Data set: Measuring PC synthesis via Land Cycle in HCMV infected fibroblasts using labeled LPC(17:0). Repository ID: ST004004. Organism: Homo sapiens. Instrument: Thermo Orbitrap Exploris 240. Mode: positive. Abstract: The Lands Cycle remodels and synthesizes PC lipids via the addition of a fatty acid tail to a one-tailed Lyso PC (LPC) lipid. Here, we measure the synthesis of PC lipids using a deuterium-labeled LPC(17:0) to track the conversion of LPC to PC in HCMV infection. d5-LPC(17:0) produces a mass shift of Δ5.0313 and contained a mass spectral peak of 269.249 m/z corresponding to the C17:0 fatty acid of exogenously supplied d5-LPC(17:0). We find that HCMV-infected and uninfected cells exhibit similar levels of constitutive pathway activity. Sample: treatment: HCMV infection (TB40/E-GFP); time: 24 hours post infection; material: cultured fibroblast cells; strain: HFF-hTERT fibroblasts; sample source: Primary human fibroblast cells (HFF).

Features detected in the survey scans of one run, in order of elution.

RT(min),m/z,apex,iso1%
8.47,635.503,2.3e5,47
8.47,660.489,1.3e5,-
8.47,756.689,1.1e5,-
8.47,371.316,6.9e4,-
8.48,721.719,4.2e5,44
8.48,707.702,7.1e4,-
8.49,653.512,1.8e5,41
8.49,813.545,1.3e5,-
8.49,844.580,9.3e4,-
8.50,846.680,9.1e5,52
8.50,824.698,9.0e5,51
8.50,811.667,3.6e5,-
8.50,648.556,3.5e5,48
8.50,925.818,1.7e5,57
8.50,732.650,1.6e5,67
8.50,976.766,1.4e5,-
8.50,653.587,1.2e5,-
8.50,806.687,1.1e5,-
8.50,998.747,1.0e5,-
8.50,849.655,8.1e4,-
8.51,551.551,7.4e5,42
8.51,652.672,3.0e5,44
8.51,861.681,1.4e5,-
8.51,699.494,9.7e4,-
8.52,906.673,7.3e4,-
8.52,638.656,7.2e4,-
8.52,573.533,7.1e4,-
8.52,366.373,6.5e4,-
8.53,763.729,4.7e5,56
8.53,838.684,3.6e5,-
8.53,684.590,2.5e5,44
8.53,380.352,1.4e5,-
8.53,749.714,1.2e5,-
8.53,818.188,1.1e5,-
8.53,820.188,6.7e4,-
8.54,782.606,6.5e5,50
8.54,756.634,2.2e5,66
8.54,288.922,1.0e5,-
8.54,637.559,8.4e4,-
8.54,835.239,8.2e4,-
8.54,840.730,7.8e4,-
8.54,649.632,7.3e4,-
8.55,823.665,4.5e5,-
8.55,848.653,1.8e5,-
8.55,905.669,1.2e5,-
8.55,826.569,9.6e4,-
8.55,580.538,7.7e4,-
8.56,701.681,9.1e5,42
8.56,622.543,8.7e5,36
8.56,339.289,8.4e5,20
8.56,582.550,5.8e5,39
8.56,854.664,3.8e5,62
8.56,804.590,2.7e5,48
8.56,739.661,1.8e5,-
8.56,792.589,1.2e5,-
8.56,674.572,9.5e4,-
8.56,578.587,9.1e4,-
8.56,705.525,7.7e4,-
8.56,535.508,6.6e4,-
8.57,596.598,9.3e5,44
8.57,740.658,5.6e5,43
8.57,654.603,5.4e5,51
8.57,800.652,3.9e5,-
8.57,325.274,3.9e5,-
8.57,595.530,3.8e5,-
8.57,633.486,3.4e5,44
8.57,1212.034,2.8e5,76
8.57,656.563,2.7e5,33
8.57,661.519,2.7e5,49
8.57,754.672,2.3e5,50
8.57,685.499,1.8e5,47
8.57,1164.834,1.7e5,79
8.57,330.305,1.7e5,-
8.57,782.704,1.2e5,-
8.57,659.635,1.2e5,-
8.57,745.689,1.2e5,-
8.57,988.766,1.1e5,78
8.57,1186.815,1.1e5,72
8.57,697.718,1.0e5,-
8.57,1218.068,8.4e4,-
8.57,679.482,8.0e4,-
8.57,688.669,7.7e4,-
8.57,655.567,6.5e4,-
8.58,682.635,7.9e5,48
8.58,537.535,1.1e5,-
8.58,784.664,8.9e4,-
8.58,733.594,7.0e4,-
8.59,859.695,2.2e5,-
8.59,1263.120,1.3e5,98
8.59,626.235,8.6e4,-
8.59,812.651,7.5e4,-
8.59,736.581,7.2e4,-
8.59,420.319,7.2e4,-
8.59,640.624,7.0e4,-
8.59,917.672,7.0e4,-
8.60,672.608,2.7e5,42
8.60,733.718,2.7e5,53
8.60,849.683,2.4e5,54
8.60,694.592,1.3e5,-
8.60,901.818,1.3e5,81
8.60,638.644,1.0e5,-
8.60,553.519,7.1e4,-
8.60,575.501,7.0e4,-
8.61,773.731,3.3e5,62
8.61,772.734,1.0e5,-
8.61,830.710,9.5e4,-
8.61,690.650,8.0e4,-
8.61,684.569,6.9e4,-
8.62,808.621,1.1e5,-
8.63,630.580,2.5e5,43
8.64,758.606,5.9e5,-
8.64,590.587,5.8e5,49
8.64,622.613,5.0e5,51
8.64,608.598,4.8e5,-
8.64,782.650,3.0e5,50
8.64,780.588,2.1e5,-
8.64,709.719,2.0e5,-
8.64,618.545,1.5e5,-
8.64,623.500,1.2e5,-
8.64,361.274,9.4e4,-
8.64,765.644,8.3e4,-
8.64,221.117,7.4e4,-
8.64,610.410,7.1e4,-
8.64,848.615,7.0e4,-
8.66,848.696,4.5e5,-
8.66,826.713,4.1e5,-
8.66,666.640,2.1e5,67
8.66,710.714,2.0e5,-
8.66,866.743,1.4e5,62
8.67,643.527,8.6e5,45
8.67,913.818,6.0e5,55
8.67,563.501,1.8e5,-
8.67,878.688,1.8e5,52
8.67,899.803,1.5e5,-
8.67,856.706,9.8e4,-
8.68,609.596,2.2e5,42
8.68,708.650,2.1e5,50
8.68,686.573,2.0e5,58
8.68,902.666,1.5e5,69
8.68,1200.034,1.4e5,91
8.68,642.638,1.4e5,-
8.68,881.682,1.1e5,-
8.68,766.673,1.0e5,-
8.68,799.670,8.6e4,-
8.68,692.529,8.5e4,-
8.68,586.452,7.3e4,-
8.69,794.686,7.7e5,51
8.69,332.321,5.4e5,23
8.69,318.305,5.1e5,21
8.69,844.670,3.1e5,-
8.69,759.609,3.0e5,-
8.69,675.666,2.7e5,42
8.69,1417.202,2.6e5,116
8.69,523.509,2.3e5,43
8.69,714.641,2.1e5,66
8.69,632.633,2.0e5,49
8.69,541.519,1.9e5,-
8.69,663.471,1.4e5,-
8.69,647.635,1.3e5,-
8.69,733.689,1.3e5,-
8.69,851.671,1.2e5,-
8.69,604.581,1.1e5,-
8.69,771.669,9.1e4,-
8.69,865.649,8.6e4,-
8.69,810.681,8.6e4,-
8.70,742.673,8.0e5,56
8.70,1193.064,6.5e5,85
8.70,656.618,5.8e5,55
8.70,1232.040,4.4e5,83
8.70,520.509,4.4e5,44
8.70,770.705,3.9e5,47
8.70,1226.048,3.2e5,56
8.70,658.579,3.0e5,37
8.70,627.567,2.8e5,-
8.70,700.626,1.8e5,-
8.70,741.487,1.4e5,-
8.70,588.560,1.3e5,-
8.70,680.619,1.3e5,-
8.70,621.545,1.1e5,-
8.70,880.678,1.0e5,-
8.70,790.657,8.1e4,-
8.70,1174.985,7.8e4,-
8.70,371.316,7.7e4,-
8.70,405.210,7.0e4,-
8.71,644.563,8.7e5,46
8.71,1183.078,7.9e5,89
8.71,603.535,7.6e5,46
8.71,621.485,7.6e5,44
8.71,673.499,7.1e5,42
8.71,698.255,5.4e5,59
8.71,735.734,5.3e5,47
8.71,727.662,5.3e5,-
8.71,686.612,3.4e5,61
8.71,667.482,3.4e5,-
8.71,694.719,3.1e5,53
8.71,772.665,2.1e5,39
8.71,1239.120,1.9e5,106
8.71,892.680,1.8e5,75
8.71,741.678,1.8e5,-
8.71,995.789,1.6e5,73
8.71,735.469,1.5e5,-
8.71,761.731,1.3e5,-
8.71,1293.170,1.3e5,-
8.71,626.517,1.1e5,-
8.71,257.248,1.0e5,-
8.71,663.535,1.0e5,-
8.71,681.622,9.3e4,-
8.71,803.457,9.3e4,-
8.71,615.574,9.2e4,-
8.71,580.538,7.8e4,-
8.71,981.700,7.4e4,-
8.72,730.614,7.7e5,54
8.72,649.519,5.8e5,47
8.72,860.696,5.6e5,49
8.72,838.714,4.8e5,52
8.72,656.596,4.0e5,57
8.72,850.667,2.0e5,-
8.72,648.524,1.8e5,-
8.72,660.612,1.4e5,62
8.72,690.490,1.1e5,-
8.72,788.649,1.0e5,-
8.73,662.572,9.2e5,46
8.73,665.462,6.9e4,-
8.74,667.527,3.9e5,59
8.74,834.523,9.5e4,-
8.74,448.269,8.9e4,-
8.74,537.535,7.3e4,-
8.74,382.171,6.6e4,-
8.75,804.703,4.5e5,26
8.75,746.666,4.2e5,41
8.75,784.621,3.0e5,55
8.75,645.544,1.4e5,-
8.75,825.683,1.1e5,-
8.75,806.604,1.0e5,-
8.75,892.760,9.7e4,60
8.76,809.675,1.4e5,-
8.76,831.722,1.1e5,-
8.76,851.700,1.0e5,-
8.76,895.641,8.5e4,72
8.77,672.629,1.2e5,-
8.77,835.666,1.2e5,-
8.77,654.619,1.0e5,-
8.78,548.504,8.8e4,-
8.78,703.575,7.1e4,-
8.79,830.664,4.3e5,55
8.79,1002.781,9.6e4,-
8.80,715.697,9.7e5,51
8.80,636.559,9.3e5,50
8.80,610.614,8.6e5,48
8.80,829.715,6.8e5,59
8.80,706.613,3.7e5,46
8.80,905.669,3.2e5,56
8.80,650.572,2.3e5,47
8.80,332.321,2.2e5,-
8.80,863.696,2.0e5,51
8.80,344.321,1.8e5,-
8.80,689.589,1.6e5,34
8.80,701.681,1.4e5,69
8.80,655.527,1.4e5,-
8.80,734.666,1.4e5,51
8.80,620.494,1.2e5,-
8.80,790.709,1.1e5,-
8.80,671.580,1.1e5,-
8.80,601.523,8.4e4,-
8.80,693.543,8.4e4,-
8.80,846.682,8.2e4,-
8.80,652.533,7.1e4,-
8.80,424.218,7.1e4,-
8.80,897.639,7.0e4,-
8.80,592.603,6.8e4,-
8.80,1024.763,6.6e4,-
8.80,325.274,6.6e4,-
8.81,836.696,9.2e5,-
8.81,814.714,8.7e5,-
8.81,339.289,8.6e5,20
8.81,696.650,7.0e5,50
8.81,868.679,5.8e5,56
8.81,668.619,5.4e5,44
8.81,754.672,5.0e5,51
8.81,596.566,4.5e5,48
8.81,647.501,2.7e5,52
8.81,609.545,2.6e5,-
8.81,768.689,2.3e5,66
8.81,675.534,2.0e5,54
8.81,1240.065,1.8e5,62
8.81,688.588,1.7e5,-
8.81,711.733,1.6e5,55
8.81,699.515,1.4e5,49
8.81,753.678,1.3e5,-
8.81,670.579,1.3e5,-
8.81,922.660,1.2e5,-
8.81,759.704,1.0e5,-
8.81,899.653,1.0e5,-
8.81,772.683,1.0e5,-
8.81,683.638,9.9e4,-
8.81,796.720,8.8e4,-
8.81,918.695,8.7e4,-
8.81,464.373,8.1e4,-
8.81,798.682,8.0e4,-
8.81,652.660,7.4e4,-
8.82,660.631,2.1e5,46
8.82,642.617,1.7e5,55
8.82,824.615,1.4e5,65
8.82,915.834,1.2e5,47
8.82,973.657,1.0e5,63
8.82,653.583,8.0e4,-
8.82,673.651,7.0e4,-
8.83,537.166,6.9e4,-
8.84,761.750,7.4e4,-
8.85,567.535,1.4e5,36
8.85,589.517,1.3e5,41
8.85,549.524,1.2e5,40
8.85,668.655,1.1e5,-
8.85,695.542,8.7e4,-
8.85,471.214,8.0e4,-
8.85,618.618,7.0e4,-
8.86,843.722,2.2e5,23
8.86,682.611,1.2e5,55
8.86,414.270,1.0e5,-
8.86,288.922,9.3e4,-
8.86,664.624,7.6e4,-
8.86,840.729,7.4e4,-
8.86,453.225,7.2e4,-
8.87,636.629,7.2e5,49
8.87,749.729,3.5e5,34
8.87,709.718,2.3e5,69
8.87,658.610,1.8e5,40
8.87,862.714,1.8e5,-
8.87,648.609,1.7e5,-
8.87,850.630,1.4e5,48
8.87,721.596,1.2e5,38
8.87,586.592,1.1e5,-
8.87,716.640,1.1e5,-
8.87,240.269,9.4e4,-
8.87,927.834,8.7e4,-
8.87,681.687,7.5e4,-
8.87,800.734,7.2e4,-
8.88,848.695,7.2e5,43
8.88,826.713,6.2e5,53
8.88,575.501,3.0e5,36
8.88,829.651,2.3e5,-
8.88,654.639,1.6e5,-
8.88,808.703,1.1e5,-
8.90,732.629,1.5e5,62
8.91,684.614,9.8e5,43
8.91,577.517,7.1e5,42
8.91,656.655,4.5e5,51
8.91,426.366,3.0e5,-
8.91,663.496,1.7e5,-
8.91,625.540,1.5e5,-
8.91,810.636,1.1e5,-
8.92,481.425,9.8e5,30
8.92,313.274,9.0e5,28
8.92,775.746,8.8e5,53
8.92,1244.060,6.8e5,75
8.92,828.648,4.2e5,-
8.92,1174.053,4.2e5,98
8.92,856.679,3.8e5,54
8.92,652.588,3.0e5,49
8.92,826.668,2.7e5,64
8.92,669.577,2.3e5,-
8.92,1242.137,2.0e5,-
8.92,1295.147,2.0e5,70
8.92,761.730,1.9e5,-
8.92,1009.804,1.8e5,93
8.92,271.263,1.7e5,-
8.92,663.611,1.7e5,-
8.92,1239.106,1.6e5,-
8.92,736.682,1.5e5,-
8.92,661.650,1.5e5,-
8.92,747.705,1.2e5,-
8.92,699.494,1.2e5,-
8.92,793.756,1.2e5,-
8.92,750.559,1.2e5,-
8.92,783.723,1.0e5,-
8.92,706.539,1.0e5,-
8.92,1019.753,1.0e5,-
8.92,724.645,1.0e5,-
8.92,341.269,8.8e4,-
8.92,874.711,8.5e4,-
8.92,819.665,6.7e4,-
8.93,735.734,8.1e5,55
8.93,1221.096,7.7e5,72
8.93,674.625,6.9e5,49
8.93,756.689,6.5e5,52
8.93,663.534,4.9e5,44
8.93,700.630,3.3e5,48
8.93,612.609,3.3e5,-
8.93,657.585,3.0e5,-
8.93,784.720,3.0e5,78
8.93,774.750,2.5e5,-
8.93,707.702,2.4e5,54
8.93,1318.232,2.4e5,95
8.93,894.694,2.4e5,64
8.93,613.611,2.3e5,-
8.93,1272.179,2.2e5,83
8.93,738.598,2.1e5,48
8.93,673.627,2.0e5,-
8.93,677.486,1.9e5,58
8.93,755.502,1.9e5,67
